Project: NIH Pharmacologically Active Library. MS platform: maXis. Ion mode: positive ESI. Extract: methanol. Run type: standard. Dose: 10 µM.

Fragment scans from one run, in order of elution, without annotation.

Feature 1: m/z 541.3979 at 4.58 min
# mz  relative abundance
111.0381  43
117.0893  100
187.9294  50
197.0610  30
206.0406  47
217.0842  30
222.8969  45
242.8632  35
245.9811  34
250.1752  40
262.9449  35
284.1556  35
289.9218  43
300.8371  37
300.8889  45
302.1608  40
314.8469  43
317.1219  34
410.9462  53
417.4965  35
437.1791  44
537.9609  38

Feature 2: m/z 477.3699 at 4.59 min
# mz  relative abundance
85.9954  12
173.0281  8
174.9025  8
195.9032  14
207.1019  13
212.2579  11
229.1146  9
250.0938  7
250.1769  100
251.1373  16
251.1806  31
252.1787  9
299.2202  9
313.1047  8
317.0014  10
320.0208  10
323.2119  8
351.1321  8
357.0347  10
368.8995  10
406.1266  10
429.2747  8

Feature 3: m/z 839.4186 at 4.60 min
# mz  relative abundance
101.1060  70
107.0835  21
109.0630  28
121.0984  28
123.0411  21
125.0968  23
135.0789  31
137.0601  25
139.0751  23
159.1138  26
161.0930  21
167.0683  21
175.1104  20
179.1029  34
195.1024  40
196.1262  21
207.0974  28
225.1105  27
299.0630  64
399.1628  100
400.1671  31
807.3773  34

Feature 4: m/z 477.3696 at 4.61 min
# mz  relative abundance
133.0641  7
151.1124  9
205.0903  12
208.0569  7
240.1074  8
241.1479  8
243.9376  9
249.0437  7
249.1203  7
250.1769  100
250.2103  10
251.1726  16
257.1337  9
257.8011  7
264.1230  9
266.1512  7
306.3478  9
329.1865  7
340.2232  8
355.9487  8
366.0380  9
395.0919  7

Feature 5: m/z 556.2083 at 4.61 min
# mz  relative abundance
129.0697  41
178.0809  41
184.1937  35
187.0573  48
208.0655  47
210.9262  37
215.0918  38
259.7671  37
261.1162  38
280.0091  69
281.0226  40
297.0486  100
299.2031  36
309.0362  54
310.0237  44
315.1084  38
331.1069  44
351.0894  80
357.8928  48
437.2458  37
440.9745  42
497.0729  48

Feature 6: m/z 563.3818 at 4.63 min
# mz  relative abundance
156.9493  3
189.1264  3
212.0405  3
213.1116  3
250.1772  4
273.1618  3
309.1201  3
313.2034  4
366.2703  3
397.1836  3
418.7867  3
444.8870  4
463.9450  4
487.3449  3
487.9163  3
508.0717  4
515.4966  4
531.0585  3
555.5575  3
560.2541  4
561.3618  3
563.3749  100

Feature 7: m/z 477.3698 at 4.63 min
# mz  relative abundance
136.0702  7
136.1190  11
158.9329  9
224.1735  9
234.9600  10
244.1024  12
244.9303  9
247.7982  8
248.9651  10
250.1782  100
251.1778  23
252.1946  9
268.8890  8
293.1504  9
314.1340  9
349.1694  10
356.7715  9
359.2533  10
388.9442  8
409.0521  8
430.2807  10
475.3020  11

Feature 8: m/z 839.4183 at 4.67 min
# mz  relative abundance
97.0744  21
99.0913  73
100.0957  12
101.1064  52
107.0858  11
299.0632  17
325.0810  8
340.0816  8
353.0744  58
354.0795  11
355.0839  8
425.1418  9
425.1743  7
435.1651  22
453.1751  100
454.1766  43
565.2321  8
747.3596  10
748.3652  8
807.3808  59
808.3823  25
809.3776  8

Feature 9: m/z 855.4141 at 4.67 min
# mz  relative abundance
97.0269  16
101.1061  42
109.0997  18
119.0866  24
132.0991  13
133.1030  24
147.1193  12
151.0756  12
163.1148  21
165.0939  11
173.1275  12
175.1089  11
233.1525  14
298.0566  19
299.0658  21
379.0971  19
398.1597  27
399.1641  100
400.1704  31
739.2834  15
823.3790  23
825.3630  12

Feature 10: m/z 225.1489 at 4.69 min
# mz  relative abundance
90.9922  79
101.9492  100
105.0676  61
111.0800  76
136.1281  63
138.9596  61
139.0394  60
140.0387  66
149.0553  71
149.0882  73
149.0939  68
149.1011  92
151.0707  74
166.9506  71
168.0738  71
169.0842  68
170.0821  56
171.1116  77
172.0920  76
177.0914  68
183.0769  82
210.1262  60

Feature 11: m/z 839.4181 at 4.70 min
# mz  relative abundance
99.0920  56
101.1075  91
114.1035  23
133.0998  20
137.0600  38
145.1011  23
149.0932  19
161.0951  35
167.0700  24
179.1023  21
207.1023  27
299.0662  62
325.0812  21
353.0773  46
354.0777  24
399.1632  73
400.1700  36
453.1748  100
454.1762  27
807.3853  45
808.3851  18
809.3922  18

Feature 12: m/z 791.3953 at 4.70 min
# mz  relative abundance
66.8856  41
109.0638  44
109.1045  48
123.0790  100
132.9998  51
133.1040  43
135.0820  40
135.1142  60
137.0960  44
145.1015  77
148.0864  39
159.1134  60
161.0931  48
163.1097  54
175.1494  75
187.1111  44
191.1030  58
193.1149  60
199.1088  40
203.1447  98
231.1350  78
399.1660  93

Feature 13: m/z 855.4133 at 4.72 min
# mz  relative abundance
97.0738  27
99.0907  100
100.0987  16
143.1210  16
151.0683  15
193.1189  20
299.0668  30
323.0653  15
324.0779  14
327.0608  19
353.0801  21
354.0785  18
399.1626  33
400.1511  16
423.1664  22
424.1589  27
425.1575  17
429.1715  16
452.1703  37
453.1693  18
469.1700  34
823.3652  17

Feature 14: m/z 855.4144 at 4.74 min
# mz  relative abundance
95.0468  29
97.0741  25
99.0907  100
101.1059  48
114.0991  24
149.0941  33
179.1091  31
299.0627  40
300.0621  31
308.0743  24
312.0728  26
326.0892  33
352.0653  28
354.1145  24
381.1016  26
399.1628  80
400.1622  34
425.1517  28
452.1634  58
469.1658  56
470.1806  30
824.3838  46

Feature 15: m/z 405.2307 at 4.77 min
# mz  relative abundance
71.9678  51
118.9708  57
129.0629  48
135.0760  55
147.1191  47
151.0953  48
159.0584  43
169.0378  53
171.1145  100
183.1138  46
187.1444  43
188.9184  46
190.0829  46
196.1261  46
199.1431  58
206.8843  53
222.1368  53
225.1700  58
235.1125  46
240.1505  49
267.1750  49
336.2186  54

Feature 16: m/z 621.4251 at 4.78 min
# mz  relative abundance
46.9003  62
96.0776  87
124.9892  89
153.0933  73
195.1100  84
232.0887  75
242.0667  62
303.0853  58
313.0343  71
322.8721  96
361.2215  80
365.2234  60
400.1721  55
403.2238  100
432.9073  60
474.0875  82
475.1715  75
517.1564  95
546.3399  71
547.1591  65
555.0931  86
590.5645  78

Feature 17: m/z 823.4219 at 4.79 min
# mz  relative abundance
97.0742  43
98.0825  48
107.0846  48
111.0802  25
121.0642  26
123.0775  54
145.1031  26
147.1156  49
151.0723  100
161.0924  33
163.1103  85
171.1179  31
173.0932  35
176.1153  27
179.1033  30
191.1050  47
201.1247  34
231.1359  40
232.1363  26
315.1921  29
397.1535  33
414.1614  27

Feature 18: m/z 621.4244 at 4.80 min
# mz  relative abundance
133.0203  7
168.9911  7
192.9584  6
204.8337  7
213.0182  8
249.1251  7
269.1663  6
277.1499  6
278.2146  6
279.0153  6
367.9747  7
375.0104  7
375.4345  6
407.1178  7
422.2599  6
425.2467  7
448.3105  7
493.8118  7
531.1636  6
576.2380  6
619.3923  8
621.4178  100

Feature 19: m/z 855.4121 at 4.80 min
# mz  relative abundance
74.0340  45
98.0837  28
99.0916  44
102.1040  32
149.1005  34
176.0704  28
223.0929  28
312.0945  26
312.9637  26
334.1704  28
354.0770  35
356.0874  29
397.1317  28
451.1493  29
468.7975  26
469.1740  100
470.1628  26
470.1894  26
534.2186  31
536.2253  26
846.0767  26
855.4235  26

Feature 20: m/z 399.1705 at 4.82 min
# mz  relative abundance
95.0834  26
101.1081  49
105.0689  23
107.0843  46
109.0638  18
109.0992  38
119.0842  24
120.0913  17
121.0963  15
123.0777  50
133.1018  21
135.0795  19
145.0987  21
147.1134  22
149.0925  20
151.0727  33
161.0926  15
163.1093  16
257.0522  30
272.0581  18
299.0656  100
300.0691  25

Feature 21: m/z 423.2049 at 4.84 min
# mz  relative abundance
87.0172  22
98.0830  20
99.0910  39
101.1053  54
105.0690  44
117.0541  32
119.0811  30
123.0794  38
137.1378  22
151.0742  49
161.0980  34
163.1108  100
173.0943  31
191.0978  23
193.1239  22
203.0259  21
258.0693  22
299.0578  47
300.0661  31
321.0478  30
322.0513  35
339.0783  22

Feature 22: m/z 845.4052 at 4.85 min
# mz  relative abundance
151.0735  12
293.1409  12
299.0753  12
321.0439  11
325.1620  17
372.2132  21
373.2184  13
404.1257  11
420.1429  18
432.2366  32
471.1113  12
543.2234  16
686.2390  11
713.2635  11
745.2916  25
753.3477  15
754.3472  12
785.3701  15
786.3702  16
813.3660  100
814.3691  29
815.3764  18

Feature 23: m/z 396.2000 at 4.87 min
# mz  relative abundance
95.0468  28
95.0847  34
97.0659  19
99.0934  25
101.1057  50
105.0676  36
107.0846  39
109.0651  28
109.1014  33
119.0842  23
123.0796  41
124.0842  19
135.0791  26
137.0928  31
146.0676  16
151.0761  42
157.0564  19
161.0960  26
175.1136  17
257.0493  53
299.0643  100
300.0660  17

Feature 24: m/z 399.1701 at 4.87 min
# mz  relative abundance
99.0887  20
101.1029  25
107.0846  72
109.0634  33
121.0639  33
123.0795  64
124.0836  31
125.0920  29
133.0970  47
137.0975  31
147.0779  29
147.1165  50
151.0751  54
155.0870  21
192.1077  21
253.0655  27
257.0518  29
257.1110  25
272.0483  23
299.0651  100
300.0676  27
301.0771  21

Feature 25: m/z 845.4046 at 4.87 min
# mz  relative abundance
99.0895  18
107.9618  21
195.1404  19
282.9520  20
322.0532  40
372.2075  25
404.2453  25
434.2454  20
456.1066  22
464.2593  24
529.1495  19
629.2493  19
658.2901  18
685.2761  27
730.2772  41
753.3462  28
754.3410  36
809.4630  19
813.3730  100
814.3665  54
815.3461  31
816.3989  20

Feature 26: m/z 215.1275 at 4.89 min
# mz  relative abundance
47.9847  45
86.0378  48
104.0479  50
105.0532  50
117.0550  43
131.0443  50
132.0876  34
140.0315  37
146.0851  55
150.9092  35
153.8872  64
156.0627  45
159.0633  30
169.0764  22
170.0813  100
171.1012  70
174.9682  43
177.0251  40
184.0908  36
184.9587  41
191.0581  44
198.0764  42

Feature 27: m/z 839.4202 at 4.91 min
# mz  relative abundance
98.0246  32
99.0905  70
101.1071  59
124.0763  40
149.1346  49
151.0836  38
266.0829  37
287.1899  33
299.0702  32
332.8293  35
340.0982  37
353.0724  67
399.1643  46
424.1637  32
452.1454  37
453.1777  74
519.2172  38
586.3058  36
730.7094  32
748.3599  41
807.3866  100
808.3849  48

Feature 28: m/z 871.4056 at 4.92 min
# mz  relative abundance
97.0771  28
98.0817  26
107.0806  29
139.1052  24
146.0684  24
149.0697  26
150.0645  24
151.0766  30
244.1801  25
291.9894  25
307.0588  23
337.9433  34
417.1426  24
425.1402  24
429.1963  24
444.5384  25
461.1752  24
627.2688  28
643.1050  23
812.3488  23
842.3687  25
871.3943  100

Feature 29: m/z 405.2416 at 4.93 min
# mz  relative abundance
58.9452  10
75.1047  11
105.0696  10
113.8917  11
121.0645  100
122.0668  17
132.0570  14
145.0649  25
147.0754  11
150.0937  10
151.0731  11
163.1019  10
165.0862  10
188.1069  15
189.9318  10
195.8975  11
198.1324  11
206.1133  31
232.0880  12
257.8488  10
266.1417  35
287.1459  11

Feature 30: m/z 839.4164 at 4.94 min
# mz  relative abundance
98.0813  52
100.1006  32
101.1055  23
102.0637  18
123.0789  27
149.1053  17
181.1544  19
285.0687  17
299.0575  32
300.0664  18
302.0948  17
312.0713  26
328.0821  22
380.1115  17
397.1448  20
398.1552  100
399.1621  52
747.3502  19
790.3706  31
805.3505  33
807.3769  49
808.3717  37

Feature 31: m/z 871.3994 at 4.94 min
# mz  relative abundance
99.0916  85
128.1171  66
133.1007  85
147.0659  79
206.9557  87
283.1196  83
299.0651  77
399.8772  66
412.2017  68
442.8402  87
451.2780  100
485.1237  74
496.1853  66
518.6689  77
519.0361  75
536.2169  68
620.2444  72
692.4474  66
703.2735  66
729.6816  68
838.4517  85
842.3638  91

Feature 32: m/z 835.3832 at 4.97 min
# mz  relative abundance
97.0742  14
98.0824  20
99.0913  17
100.0995  6
101.1044  10
123.0739  7
135.0773  6
151.0733  11
163.1116  6
181.1594  6
193.0800  6
193.1239  6
195.0980  6
299.0651  9
300.0737  20
301.0753  13
398.1550  100
399.1625  23
747.3502  8
790.3727  6
807.3830  30
808.3851  16

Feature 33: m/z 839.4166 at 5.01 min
# mz  relative abundance
61.9893  36
99.0920  38
109.0592  45
123.0804  36
129.0038  31
135.0803  49
151.0739  90
153.0872  32
154.1020  31
161.0947  51
163.1092  45
181.1481  47
189.1069  31
191.1046  48
300.0702  90
301.0778  32
327.0712  42
398.1563  100
399.1571  54
492.2246  32
790.3788  51
807.3833  69

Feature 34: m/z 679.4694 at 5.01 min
# mz  relative abundance
135.0017  100
164.9300  85
207.0242  62
257.0885  83
261.1478  69
313.2133  74
331.2004  66
332.2045  62
373.9469  60
425.3571  60
441.7974  69
443.2126  62
444.2230  76
446.9077  62
450.7195  62
517.1147  76
560.1164  59
601.6724  62
610.0793  79
641.1017  66
646.3334  57
650.2357  78

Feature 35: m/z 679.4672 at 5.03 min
# mz  relative abundance
111.0840  6
132.0784  6
185.1291  5
233.1568  6
324.2893  6
324.9025  7
334.8544  6
362.9137  5
394.0513  6
402.7436  5
421.4867  5
430.0661  6
437.1826  5
459.0014  5
475.1663  5
481.9151  5
547.2512  6
573.1025  5
588.1522  5
593.3237  7
676.4399  5
679.4574  100

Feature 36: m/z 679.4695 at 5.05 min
# mz  relative abundance
132.9859  68
222.9234  85
230.8953  100
261.1352  75
273.1714  92
321.9640  88
326.2963  87
378.4176  92
391.9407  67
417.0285  78
426.7584  82
493.4313  85
504.4258  72
523.3165  78
527.5458  68
529.7883  82
539.7762  68
547.1027  68
574.4094  80
578.6772  70
592.5100  88
608.0365  75

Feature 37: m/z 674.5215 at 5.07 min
# mz  relative abundance
116.0515  100
128.9474  83
157.1138  69
175.1051  75
186.0485  78
242.9777  80
244.0711  78
247.0215  73
263.0460  83
271.1487  58
289.0276  83
353.0926  54
387.2303  73
422.2884  80
460.4614  56
476.7256  61
478.7791  93
483.9713  71
493.7763  56
493.8338  61
514.7823  75
671.3203  61

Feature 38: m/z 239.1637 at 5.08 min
# mz  relative abundance
98.9727  20
100.9028  22
115.0609  21
119.0858  22
122.8752  20
129.9620  22
133.9862  24
134.0576  28
135.0759  26
143.0745  22
153.0697  23
156.0795  32
159.0030  20
160.8783  26
167.0715  27
170.0942  42
171.1038  100
180.0810  23
184.1043  45
196.0953  24
197.0106  24
207.0816  22

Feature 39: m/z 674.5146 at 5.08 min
# mz  relative abundance
107.9618  88
118.0952  70
264.9670  52
272.9839  64
374.8407  36
387.2499  86
422.8694  75
430.8016  55
438.1964  75
471.0021  48
487.4411  48
492.9716  66
504.7834  41
533.8265  45
552.7551  38
572.5124  73
598.1434  66
608.3163  48
614.1573  100
617.3628  73
647.0477  61
670.1604  55

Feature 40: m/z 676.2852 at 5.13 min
# mz  relative abundance
45.9470  12
183.1013  12
240.1198  12
304.0396  18
305.0482  12
306.0554  19
323.0476  15
333.0511  17
337.0198  45
338.0262  49
339.0309  39
340.0407  31
341.0372  38
349.0468  12
355.0361  31
356.0448  36
357.0516  72
358.0538  100
359.0540  34
361.0639  12
384.7752  13
389.2585  14

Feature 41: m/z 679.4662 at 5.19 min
# mz  relative abundance
63.0469  23
119.0837  19
140.9824  18
162.9273  24
173.0831  21
179.1768  19
265.0676  22
283.1465  25
289.0177  37
359.0479  32
437.1921  100
438.1996  32
439.2081  26
453.1618  21
453.2169  20
501.7743  25
513.5190  18
570.2671  23
593.1162  20
641.8892  23
677.4374  37
677.8758  19

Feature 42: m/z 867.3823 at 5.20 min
# mz  relative abundance
453.1637  100
454.1719  32
455.1741  20

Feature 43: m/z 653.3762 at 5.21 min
# mz  relative abundance
129.1033  10
136.0816  11
166.9582  13
219.0296  9
277.0403  12
277.0934  12
282.0152  15
289.6978  9
303.1195  11
304.0523  11
310.9244  11
311.7146  12
323.3689  10
326.9040  11
355.1374  10
388.1158  14
437.1901  100
438.1902  40
439.1946  10
521.1338  23
544.1965  10
567.1146  11

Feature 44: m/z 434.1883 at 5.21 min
# mz  relative abundance
91.0624  40
108.0838  38
117.0161  49
119.0832  100
135.0793  48
135.1151  46
137.0282  51
140.0291  48
144.0233  41
153.0340  35
166.0336  39
169.0530  36
175.0408  55
209.0510  44
233.0536  41
259.0774  40
303.1103  50
303.1437  44
316.2714  35
316.3563  35
321.3784  38
384.1850  38

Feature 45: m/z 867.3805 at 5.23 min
# mz  relative abundance
107.9701  6
154.0873  7
244.0276  8
283.8703  8
297.1887  7
336.1563  6
359.8493  6
364.0867  7
393.0330  7
437.1758  9
453.1650  100
453.9552  9
454.0772  6
454.1702  35
455.0957  8
455.1656  17
460.1241  9
473.8965  6
565.1166  6
710.3060  6
735.0789  6
820.3783  11

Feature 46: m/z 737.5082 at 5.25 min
# mz  relative abundance
91.9097  8
139.0747  6
151.0831  6
208.1373  7
266.8791  5
279.1785  6
295.8660  8
317.3809  6
376.1255  5
387.8539  6
411.7012  7
437.1918  11
468.8799  8
505.0435  5
565.1295  6
569.1320  6
622.8652  6
716.3776  8
734.4485  7
735.0204  5
735.4090  5
737.4982  100

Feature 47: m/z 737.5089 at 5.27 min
# mz  relative abundance
165.0786  6
222.9147  4
296.9007  6
298.0473  6
311.0056  6
337.1316  4
363.0812  5
388.1987  5
395.0918  5
437.1750  6
440.8365  5
449.9769  6
492.1327  4
496.3586  5
544.6756  4
688.2380  5
710.9590  4
725.8752  5
728.1614  4
732.3837  5
735.4911  7
737.5016  100

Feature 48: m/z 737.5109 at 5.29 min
# mz  relative abundance
203.1052  5
292.0775  5
295.1196  4
313.0374  5
334.3921  4
415.7773  5
438.2007  5
461.9401  4
556.2136  6
558.6708  4
580.2772  4
581.0446  4
587.0476  4
594.2163  4
599.9748  4
635.7009  5
655.5760  4
686.8332  5
698.1571  5
728.4183  4
731.4942  6
737.5006  100

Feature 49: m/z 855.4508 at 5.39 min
# mz  relative abundance
119.1009  26
125.0958  24
136.8325  23
153.0857  37
159.9001  32
169.0426  23
191.0992  25
203.1420  23
219.1326  25
235.1396  26
279.1612  26
337.1310  30
437.1902  100
438.1959  72
547.9404  27
637.3175  26
648.3084  25
716.7596  29
742.3108  26
778.4109  25
791.5996  25
812.3077  26

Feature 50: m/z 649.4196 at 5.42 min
# mz  relative abundance
128.9519  35
131.1627  29
327.3504  37
338.0966  26
340.1308  25
375.2144  29
411.1231  27
421.0497  27
437.2004  32
438.1987  25
444.6805  31
451.8740  30
476.8253  32
524.8836  32
545.3632  40
548.8123  25
574.2182  32
603.4020  27
605.4091  28
637.3730  49
639.6967  29
649.4102  100

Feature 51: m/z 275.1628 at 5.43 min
# mz  relative abundance
93.0542  100
133.0615  70
135.0758  61
148.9254  74
168.8952  52
168.9599  76
175.9224  72
204.1675  80
206.1488  63
208.9503  65
209.0769  76
215.0184  65
222.9976  46
234.9352  57

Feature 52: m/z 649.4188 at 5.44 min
# mz  relative abundance
182.9991  25
183.1176  20
221.0822  20
274.8952  24
281.2144  27
283.2072  25
304.8589  26
327.8088  22
337.1042  28
338.8481  34
347.0270  28
382.0978  25
392.3041  22
446.9048  22
500.0287  27
504.3285  27
517.0710  29
538.9777  21
603.4232  45
604.3966  26
635.8380  27
649.4094  100

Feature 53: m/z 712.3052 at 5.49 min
# mz  relative abundance
121.0620  20
123.0790  38
127.1077  21
151.0732  100
153.0910  20
159.0987  22
161.1008  21
163.1124  36
179.1041  37
192.1164  20
241.0646  21
246.1343  21
251.2159  25
269.0786  20
273.0370  27
274.0674  22
288.0515  64
289.0579  50
303.0786  21
367.2159  21
382.1210  23
519.1050  21

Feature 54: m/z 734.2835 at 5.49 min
# mz  relative abundance
92.0128  49
102.0639  45
122.1001  50
197.1171  50
342.0026  43
408.0989  46
433.1086  42
434.1053  48
463.1312  52
464.1340  87
465.1294  43
504.1237  69
506.1306  50
507.1342  57
588.2311  52
598.2390  44
616.2560  46
643.2336  49
675.2729  48
676.2685  77
677.2622  100
701.2751  51

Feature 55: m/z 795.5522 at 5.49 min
# mz  relative abundance
136.0889  75
225.1254  81
323.1665  68
331.3788  63
343.1299  61
401.2721  100
408.1914  73
421.2223  68
437.2155  61
554.1796  64
559.7270  61
578.0990  64
584.0820  66
584.2745  88
588.2166  63
593.9848  61
599.1087  66
613.1920  66
647.9960  81
664.6802  86
726.2352  70
794.0228  85

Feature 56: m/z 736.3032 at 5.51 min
# mz  relative abundance
152.0828  55
244.9396  49
260.9071  53
300.0298  56
307.1635  70
314.0246  48
341.0570  54
371.2159  48
405.1633  48
435.1233  73
446.0842  53
463.6959  59
464.1336  53
466.1415  54
479.1396  53
506.1330  100
550.2034  51
565.1799  48
644.2499  60
674.2767  72
676.2728  65
734.2743  91

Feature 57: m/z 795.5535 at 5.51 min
# mz  relative abundance
237.1342  14
246.7747  10
266.9245  13
269.0685  15
323.1475  11
370.0817  17
433.2884  9
438.9163  12
522.3884  9
562.9756  21
579.3194  17
610.2181  14
620.9193  9
646.2688  15
651.2828  13
665.7789  12
670.1352  15
679.1306  15
700.6110  9
719.5559  10
726.1917  10
795.5436  100

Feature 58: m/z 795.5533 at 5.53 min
# mz  relative abundance
110.0585  93
189.1178  91
220.9247  64
287.3176  66
315.1855  77
321.0072  91
324.1996  100
347.1372  82
382.1238  77
382.7894  80
391.4124  91
401.1473  93
433.1674  73
449.1363  59
499.1641  66
521.1962  98
574.8620  64
649.2158  57
667.8481  86
695.0153  57
781.3234  82
786.1879  75

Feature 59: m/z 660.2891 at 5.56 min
# mz  relative abundance
113.1078  18
335.0735  13
337.0245  61
338.0273  43
339.0367  100
340.0419  97
341.0484  99
342.0595  74
343.0531  50
345.0570  19
356.0333  20
357.0498  13
358.0570  21
359.0549  24
360.0663  22
361.0677  18
365.0590  15
367.0681  26
368.0770  35
369.0735  52
397.0637  14
548.2822  16

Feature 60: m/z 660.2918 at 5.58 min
# mz  relative abundance
82.9043  18
113.1008  24
129.0605  17
269.2774  19
335.0673  20
336.0825  23
337.0260  24
338.0262  37
339.0389  100
340.0407  96
341.0504  89
342.0573  64
343.0591  41
345.0566  29
357.0413  31
359.0599  28
361.0667  24
367.0662  39
368.0791  25
369.0730  37
371.0758  20
549.2864  21

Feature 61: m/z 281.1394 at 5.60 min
# mz  relative abundance
91.0511  27
103.0551  53
105.0709  56
133.0641  100
134.0646  20
143.8759  20
148.9450  30
149.0276  34
149.0981  29
153.0120  21
154.0701  23
164.1006  22
177.9081  24
179.0222  23
179.1101  23
182.0899  27
194.0050  20
196.9017  27
198.1045  22
219.1153  29
236.1665  27
238.1466  29

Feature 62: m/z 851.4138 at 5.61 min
# mz  relative abundance
189.0168  11
274.0110  12
302.8738  12
383.7876  15
394.1941  19
400.1799  15
417.2523  11
437.1913  100
438.1880  26
438.3178  16
439.1887  19
440.8196  13
447.1103  12
465.1846  11
466.1768  12
485.1019  11
494.5287  11
579.1228  12
594.2169  12
675.9958  12
743.9993  12
808.0271  13

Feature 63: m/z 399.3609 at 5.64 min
# mz  relative abundance
80.8906  27
95.0813  21
102.9484  42
105.0737  22
109.0985  26
116.0687  20
119.0859  33
174.0848  23
177.9560  24
184.0721  30
232.9294  32
280.8370  22
281.9488  19
283.2672  22
292.1391  21
296.2888  100
297.2953  32
299.2925  21
303.7787  27
315.1896  21
326.8973  25
351.0016  24
